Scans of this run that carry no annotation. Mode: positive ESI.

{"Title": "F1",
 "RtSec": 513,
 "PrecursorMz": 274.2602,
 "data": {"106.0593": 9, "147.0938": 5, "203.0686": 5, "205.0502": 5, "218.0886": 9, "230.1237": 8, "230.2339": 7, "233.1134": 7, "256.2480": 12, "274.2588": 100}}

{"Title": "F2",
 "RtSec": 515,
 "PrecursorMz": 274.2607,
 "data": {"105.0433": 8, "106.0589": 15, "205.0826": 5, "218.0907": 5, "230.1228": 10, "254.2332": 18, "256.2472": 24, "274.2591": 100}}

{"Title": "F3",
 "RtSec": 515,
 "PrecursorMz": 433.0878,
 "data": {"90.9462": 6, "158.9427": 7, "162.0254": 3, "184.9593": 12, "203.0321": 8, "209.0597": 4, "218.0558": 3, "227.0590": 3, "365.0973": 100, "366.0992": 15, "387.0767": 8, "430.3094": 6, "431.3050": 4}}

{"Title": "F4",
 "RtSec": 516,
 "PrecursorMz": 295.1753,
 "data": {"162.0296": 5, "164.9104": 7, "215.9909": 8, "237.0985": 8, "254.2678": 22, "255.2752": 6, "293.1594": 20, "295.1761": 100}}

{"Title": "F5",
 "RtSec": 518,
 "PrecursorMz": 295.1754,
 "data": {"90.9468": 7, "184.9632": 4, "215.9882": 6, "254.2678": 18, "255.2706": 4, "293.1591": 16, "295.1765": 100}}

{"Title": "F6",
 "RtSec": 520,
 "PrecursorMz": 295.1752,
 "data": {"109.0742": 5, "160.0120": 5, "162.0280": 6, "184.9591": 11, "237.0945": 4, "254.2688": 15, "255.2706": 7, "293.1580": 20, "295.1747": 100}}

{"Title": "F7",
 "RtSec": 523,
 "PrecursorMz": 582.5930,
 "data": {"184.9590": 4, "281.2820": 29, "282.2667": 100, "283.2708": 27, "299.2942": 56, "300.2979": 11, "365.0927": 3, "537.5352": 24, "538.5343": 6}}

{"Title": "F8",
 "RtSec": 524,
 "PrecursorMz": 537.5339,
 "data": {"281.2823": 14, "282.2658": 100, "283.2696": 18, "299.2931": 17, "300.2982": 3, "537.5311": 2}}

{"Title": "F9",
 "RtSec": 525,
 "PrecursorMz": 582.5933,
 "data": {"176.0436": 3, "184.9592": 2, "281.2806": 20, "282.2662": 100, "283.2703": 21, "299.2932": 38, "300.2960": 7, "365.0969": 5, "537.5339": 20, "538.5327": 8}}

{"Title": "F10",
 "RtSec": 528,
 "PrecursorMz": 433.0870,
 "data": {"104.9632": 5, "119.0581": 5, "184.9607": 13, "203.0328": 12, "221.0500": 4, "226.9343": 7, "365.0968": 100, "366.1003": 11, "367.0988": 5, "387.0789": 5, "430.3172": 4}}

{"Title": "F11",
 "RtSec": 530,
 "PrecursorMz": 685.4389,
 "data": {"133.9951": 3, "162.0284": 3, "264.2517": 3, "282.2668": 5, "300.2828": 3, "337.2626": 3, "365.0952": 3, "575.4960": 9, "615.4971": 24, "616.4985": 7, "617.5047": 6, "666.6453": 9, "667.6418": 3, "683.4352": 13, "683.5345": 3, "683.6290": 5, "685.4372": 100}}

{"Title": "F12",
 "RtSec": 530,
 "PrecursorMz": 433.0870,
 "data": {"104.9666": 6, "107.0573": 4, "153.1032": 4, "176.0095": 5, "184.9594": 11, "192.9872": 5, "200.9556": 5, "203.0319": 16, "365.0974": 100, "366.1027": 16, "367.1153": 4, "368.1050": 4, "387.0811": 7, "431.2578": 5}}

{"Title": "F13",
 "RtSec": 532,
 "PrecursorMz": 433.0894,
 "data": {"90.9480": 5, "104.9638": 7, "119.0559": 4, "132.9645": 6, "134.9778": 4, "135.0528": 6, "158.9381": 4, "164.9901": 5, "176.0166": 4, "176.0447": 6, "184.9595": 6, "203.0320": 13, "295.1769": 4, "365.0963": 100, "366.0975": 18, "387.0832": 7, "430.3341": 4, "431.2867": 5}}

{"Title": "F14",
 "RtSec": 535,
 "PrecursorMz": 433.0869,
 "data": {"158.9422": 8, "162.0293": 5, "164.9915": 7, "184.9611": 17, "203.0343": 18, "295.1613": 5, "365.0965": 100, "366.0989": 16, "367.1061": 5, "430.3184": 6, "431.2956": 5, "431.3386": 4}}

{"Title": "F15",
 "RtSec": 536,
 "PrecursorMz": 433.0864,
 "data": {"104.9642": 3, "158.9418": 5, "162.0275": 4, "164.9961": 6, "175.0143": 6, "176.0419": 3, "182.9433": 4, "184.9590": 13, "200.9568": 3, "203.0362": 12, "277.1649": 3, "295.1782": 6, "365.0959": 100, "366.0992": 12, "367.0986": 6, "375.2458": 3, "377.2230": 4, "387.0786": 3, "430.3118": 4, "431.3134": 5}}

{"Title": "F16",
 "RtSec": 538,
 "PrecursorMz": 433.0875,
 "data": {"104.9646": 5, "122.0694": 3, "154.9467": 4, "162.0302": 3, "162.9751": 3, "164.9078": 4, "164.9922": 5, "184.9581": 10, "200.9543": 8, "203.0353": 10, "205.0477": 4, "295.1768": 6, "296.9907": 3, "365.0968": 100, "366.1001": 12, "387.0784": 6, "430.3205": 6, "431.3370": 5}}

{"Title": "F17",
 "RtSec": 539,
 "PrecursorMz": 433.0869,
 "data": {"104.9645": 6, "157.9969": 2, "162.0279": 3, "176.0423": 5, "184.9589": 11, "203.0334": 12, "218.0617": 2, "365.0966": 100, "366.1003": 17, "367.0986": 5, "375.2138": 2, "387.0789": 4, "430.3149": 5, "431.2273": 2}}

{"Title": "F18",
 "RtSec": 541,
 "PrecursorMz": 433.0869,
 "data": {"104.9636": 10, "134.9778": 3, "158.9420": 4, "162.0289": 8, "164.9933": 3, "175.0110": 5, "182.9426": 5, "184.9601": 7, "200.9589": 5, "203.0339": 14, "205.0515": 3, "365.0948": 100, "366.1023": 14, "367.1145": 4, "387.0776": 5, "430.3139": 3, "431.3164": 4}}

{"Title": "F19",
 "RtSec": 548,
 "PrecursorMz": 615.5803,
 "data": {"134.9788": 2, "166.0379": 2, "176.0464": 5, "184.9603": 5, "218.0580": 2, "277.1631": 2, "341.2000": 2, "365.0977": 13, "388.8147": 2, "613.3396": 2, "613.5157": 2, "615.5787": 100}}

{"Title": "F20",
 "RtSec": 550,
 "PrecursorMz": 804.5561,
 "data": {"86.0652": 17, "104.0452": 6, "146.9579": 86, "263.2227": 7, "365.0953": 12, "465.2369": 12, "466.2381": 6, "599.5032": 28, "600.4997": 13, "601.5062": 6, "621.4865": 100, "622.4923": 56, "623.4842": 9, "717.4459": 20, "718.4512": 13, "745.4847": 68, "746.4844": 39, "747.5005": 9, "756.4277": 7, "763.4286": 11, "765.4478": 6, "804.5575": 86}}

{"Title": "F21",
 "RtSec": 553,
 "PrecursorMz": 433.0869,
 "data": {"104.9645": 4, "158.9404": 4, "164.9920": 3, "203.0334": 16, "365.0959": 100, "366.0984": 15, "367.1064": 2, "387.0787": 4}}

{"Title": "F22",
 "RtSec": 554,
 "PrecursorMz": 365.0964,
 "data": {"90.9475": 17, "158.9414": 7, "184.8678": 4, "203.0349": 33, "204.0373": 2, "226.9352": 5, "365.0961": 100}}

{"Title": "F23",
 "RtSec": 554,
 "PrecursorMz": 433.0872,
 "data": {"90.9470": 8, "158.9422": 6, "164.9913": 3, "203.0347": 17, "226.9339": 6, "365.0952": 100, "366.0996": 15, "367.1030": 3, "387.0844": 4}}

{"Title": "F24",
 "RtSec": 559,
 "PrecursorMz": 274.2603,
 "data": {"80.9174": 3, "84.0124": 3, "88.0472": 13, "91.0248": 3, "100.0469": 3, "105.0383": 3, "106.0577": 4, "172.9590": 3, "230.2346": 5, "254.2330": 9, "256.2479": 22, "257.2534": 3, "274.2596": 100}}

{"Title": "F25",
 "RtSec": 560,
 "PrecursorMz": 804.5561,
 "data": {"86.0656": 13, "124.9127": 7, "133.0807": 7, "146.9590": 96, "184.0516": 9, "461.1991": 8, "465.2378": 8, "575.4997": 11, "599.4999": 36, "600.5035": 13, "601.5073": 7, "621.4869": 100, "622.4882": 61, "625.5243": 7, "717.4534": 17, "718.4465": 17, "745.4855": 71, "746.4848": 33, "747.4968": 10, "763.4299": 11, "783.4462": 6, "804.5584": 75}}

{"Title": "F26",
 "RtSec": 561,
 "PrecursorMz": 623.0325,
 "data": {"289.9291": 6, "291.9250": 5, "331.9449": 10, "351.9500": 4, "353.9456": 5, "373.9582": 5, "393.9640": 16, "413.9681": 13, "415.9660": 12, "455.9821": 13, "457.9738": 4, "475.9905": 15, "477.9860": 33, "540.0046": 86, "541.0114": 8, "558.0173": 25, "559.0110": 5, "623.0319": 100}}

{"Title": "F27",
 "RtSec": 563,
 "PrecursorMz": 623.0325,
 "data": {"291.9271": 4, "331.9420": 7, "351.9480": 5, "393.9622": 16, "413.9700": 10, "415.9647": 9, "455.9819": 12, "475.9902": 17, "477.9849": 29, "478.9765": 4, "540.0035": 74, "541.0065": 9, "558.0170": 28, "623.0319": 100}}

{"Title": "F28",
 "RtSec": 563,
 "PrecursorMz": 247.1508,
 "data": {"107.0338": 19, "114.9528": 5, "117.9313": 8, "119.0611": 8, "120.9435": 5, "123.0662": 5, "124.0616": 100, "125.0647": 18, "126.9436": 5, "131.0583": 5, "133.9515": 8, "134.9510": 5, "135.9455": 22, "136.9606": 8, "137.9582": 7, "145.9396": 5, "146.9376": 5, "148.0630": 34, "153.9592": 4, "165.0912": 8, "189.0891": 5, "193.9807": 4}}

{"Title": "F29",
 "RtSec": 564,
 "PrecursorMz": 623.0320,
 "data": {"289.9273": 4, "331.9425": 9, "351.9516": 7, "353.9512": 4, "393.9634": 25, "413.9669": 9, "415.9664": 10, "455.9833": 19, "457.9800": 6, "475.9895": 17, "477.9854": 33, "540.0027": 90, "541.0053": 9, "558.0151": 28, "559.0172": 4, "623.0315": 100}}

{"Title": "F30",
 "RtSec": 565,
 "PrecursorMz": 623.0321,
 "data": {"125.9658": 4, "289.9319": 6, "331.9440": 13, "351.9517": 8, "373.9534": 4, "393.9620": 19, "413.9697": 14, "415.9657": 14, "455.9820": 19, "457.9764": 7, "475.9890": 21, "477.9858": 35, "478.9816": 6, "540.0029": 94, "541.0071": 10, "558.0120": 30, "623.0320": 100}}

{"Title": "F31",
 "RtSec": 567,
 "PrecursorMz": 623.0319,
 "data": {"289.9284": 8, "290.9128": 4, "311.9358": 4, "331.9445": 10, "349.9543": 4, "351.9498": 9, "353.9463": 5, "393.9644": 19, "395.9576": 5, "413.9702": 13, "415.9664": 13, "455.9823": 18, "457.9777": 7, "475.9892": 20, "477.9861": 32, "478.9807": 5, "540.0034": 87, "541.0063": 9, "558.0151": 29, "623.0309": 100}}

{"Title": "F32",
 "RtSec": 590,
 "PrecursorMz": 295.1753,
 "data": {"79.0229": 7, "81.0387": 6, "95.0188": 6, "97.0381": 8, "109.0742": 5, "159.0936": 5, "177.1446": 6, "293.1594": 20, "295.1764": 100}}

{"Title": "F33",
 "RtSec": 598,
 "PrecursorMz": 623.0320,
 "data": {"289.9304": 6, "290.9126": 4, "331.9445": 11, "351.9508": 8, "353.9453": 4, "373.9573": 4, "393.9614": 18, "413.9711": 14, "415.9664": 12, "455.9816": 17, "457.9766": 5, "475.9884": 23, "477.9850": 37, "540.0039": 85, "541.0069": 10, "558.0151": 30, "623.0317": 100}}

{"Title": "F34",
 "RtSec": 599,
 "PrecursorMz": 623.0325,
 "data": {"269.9228": 5, "289.9311": 6, "331.9437": 10, "333.9380": 4, "351.9492": 7, "353.9471": 6, "393.9630": 18, "413.9695": 11, "415.9655": 12, "455.9823": 15, "457.9762": 5, "475.9888": 18, "477.9846": 34, "478.9844": 4, "540.0034": 86, "541.0108": 8, "558.0125": 26, "623.0309": 100}}

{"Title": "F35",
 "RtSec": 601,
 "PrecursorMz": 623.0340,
 "data": {"269.9229": 4, "289.9317": 6, "331.9442": 9, "351.9522": 7, "353.9474": 4, "393.9645": 18, "395.9621": 4, "413.9722": 13, "415.9662": 12, "455.9843": 16, "457.9798": 5, "475.9903": 19, "477.9875": 33, "540.0052": 84, "541.0080": 9, "558.0162": 26, "623.0332": 100}}

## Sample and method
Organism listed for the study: Several mushrooms species
Mass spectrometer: impact HD
Study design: Wild mushroom fruiting bodies collected at a regional mushroom festival were profiled by untargeted LC-MS/MS to catalogue their metabolites. Samples are many different species with no treatment groups; blanks and QC runs are included.
Material: mushroom fruiting body tissue
Setting: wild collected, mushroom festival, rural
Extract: methanol
Study: Mount Pisgah Mushrooms 2019 Samples
